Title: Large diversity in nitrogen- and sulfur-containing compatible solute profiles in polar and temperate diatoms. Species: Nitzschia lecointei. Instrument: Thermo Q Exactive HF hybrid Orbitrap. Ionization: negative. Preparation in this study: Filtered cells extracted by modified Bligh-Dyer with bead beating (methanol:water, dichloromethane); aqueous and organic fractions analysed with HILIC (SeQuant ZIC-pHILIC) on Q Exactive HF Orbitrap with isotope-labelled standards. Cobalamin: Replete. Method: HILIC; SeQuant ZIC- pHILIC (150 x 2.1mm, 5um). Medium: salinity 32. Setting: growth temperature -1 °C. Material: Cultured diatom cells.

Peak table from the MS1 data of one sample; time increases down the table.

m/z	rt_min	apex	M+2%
76.003	20.82	1.9e5	-
133.984	20.82	1.9e5	-
60.973	20.82	1.6e5	-
201.078	20.82	1.5e5	-
84.019	20.82	1.4e5	-
238.949	20.83	2.3e5	-
171.011	20.83	1.7e5	-
227.469	20.85	2.0e5	-
253.903	20.88	1.3e5	-
107.037	20.89	1.5e5	-
92.049	20.91	2.3e5	-
191.975	20.91	1.2e5	-
301.806	20.91	8.4e4	-
110.024	20.94	1.5e5	-
101.035	20.97	8.4e4	-
246.930	20.99	1.1e5	-
214.933	21.00	1.5e5	-
61.017	21.02	3.0e5	-
227.465	21.02	2.0e5	-
108.056	21.02	1.4e5	-
135.944	21.02	1.1e5	-
135.019	21.02	1.1e5	-
165.077	21.02	1.0e5	-
165.040	21.02	1.0e5	-
96.968	21.02	1.0e5	-
146.024	21.02	1.0e5	-
132.983	21.03	6.9e5	-
158.007	21.03	4.3e5	-
94.003	21.03	1.5e5	-
174.974	21.03	1.3e5	-
165.018	21.03	1.3e5	-
222.930	21.03	1.2e5	-
134.981	21.05	2.5e5	-
60.869	21.07	7.1e5	-
94.992	21.07	1.1e5	-
173.977	21.07	9.3e4	-
213.074	21.08	1.7e5	-
198.956	21.10	1.2e5	-
190.974	21.11	3.0e5	-
206.952	21.11	2.9e5	-
101.060	21.13	1.1e5	-
214.933	21.14	1.1e5	-
60.957	21.16	2.8e5	-
283.264	21.16	1.8e5	-
61.027	21.18	3.5e5	-
272.924	21.18	1.9e5	-
280.906	21.19	1.5e5	-
114.935	21.19	8.7e4	-
61.002	21.21	6.0e5	-
112.039	21.21	1.2e5	-
84.008	21.22	1.5e5	-
88.003	21.22	1.3e5	-
60.967	21.24	6.6e5	-
228.089	21.24	1.5e5	-
99.008	21.24	1.1e5	-
140.046	21.25	3.1e5	-
60.979	21.25	2.8e5	-
200.094	21.25	1.1e5	-
165.041	21.25	1.1e5	-
115.075	21.25	9.6e4	-
150.066	21.27	6.7e5	-
107.043	21.27	5.1e5	-
108.019	21.27	5.0e5	-
93.008	21.27	4.8e5	-
186.078	21.27	4.1e5	-
69.008	21.27	2.8e5	-
71.013	21.27	2.5e5	-
108.039	21.27	2.5e5	-
61.005	21.27	2.4e5	-
184.062	21.27	2.2e5	-
127.050	21.27	2.2e5	-
179.057	21.27	2.2e5	-
76.987	21.27	2.1e5	-
72.992	21.27	2.1e5	-
201.078	21.27	2.1e5	-
84.019	21.27	2.0e5	-
216.089	21.27	2.0e5	-
98.035	21.27	1.8e5	-
193.073	21.27	1.8e5	-
191.057	21.27	1.8e5	-
104.024	21.27	1.7e5	-
100.003	21.27	1.3e5	-
245.914	21.27	1.2e5	-
191.093	21.28	1.1e5	-
115.003	21.28	9.5e4	-
225.089	21.30	1.1e5	-
219.089	21.32	1.0e5	-
192.972	21.35	1.5e5	-
174.974	21.36	1.0e5	-
227.468	21.38	2.1e5	-
94.992	21.38	1.3e5	-
133.059	21.38	1.2e5	-
156.056	21.38	1.1e5	-
91.021	21.38	1.0e5	-
61.010	21.39	1.6e5	-
283.264	21.39	1.6e5	-
143.107	21.41	1.5e5	-
107.037	21.43	1.6e5	-
246.930	21.43	7.7e4	-
63.999	21.44	1.6e5	-
76.990	21.50	3.6e5	-
329.206	21.50	3.4e5	-
60.957	21.50	3.3e5	-
